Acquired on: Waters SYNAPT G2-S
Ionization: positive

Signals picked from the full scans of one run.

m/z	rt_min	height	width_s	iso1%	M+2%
183.111	7.50	2.2e2	9	-	-
118.022	7.50	2.1e2	3	-	-
218.924	7.50	1.0e2	12	-	-
223.092	7.51	4.4e2	3	-	-
282.169	7.51	3.5e2	4	-	-
340.213	7.51	3.2e2	3	-	-
696.462	7.51	2.6e2	6	-	-
201.884	7.51	1.9e2	30	-	-
213.106	7.52	2.7e2	11	-	-
268.909	7.52	2.2e2	5	-	-
151.917	7.52	1.7e2	19	-	-
183.108	7.54	3.8e2	27	-	-
140.062	7.54	2.3e2	7	-	-
199.177	7.54	2.3e2	28	-	-
158.184	7.54	2.0e2	5	-	-
127.973	7.54	1.7e2	13	-	-
171.096	7.54	1.5e2	12	-	-
141.978	7.56	3.4e2	34	-	-
127.027	7.56	2.0e2	19	-	-
135.076	7.56	1.5e2	12	-	-
179.060	7.56	1.3e2	10	-	-
219.051	7.59	2.1e2	17	-	-
99.963	7.59	1.8e2	12	-	-
111.962	7.59	1.7e2	29	-	-
317.052	7.59	1.3e2	11	-	-
133.059	7.59	1.1e2	23	-	-
289.163	7.63	2.4e2	23	-	-
236.937	7.63	1.5e2	32	-	-
284.239	7.63	1.4e2	6	-	-
429.249	7.66	3.4e2	8	-	-
117.085	7.66	2.1e2	8	-	-
251.184	7.69	2.8e2	13	-	-
142.962	7.69	2.7e2	25	-	-
122.958	7.69	1.0e2	19	-	-
101.053	7.72	3.0e2	6	-	-
207.096	7.72	1.3e2	24	-	-
269.135	7.72	1.1e2	13	-	-
199.092	7.75	3.4e2	21	-	-
142.960	7.75	2.8e2	28	-	-
301.065	7.75	2.8e2	21	-	-
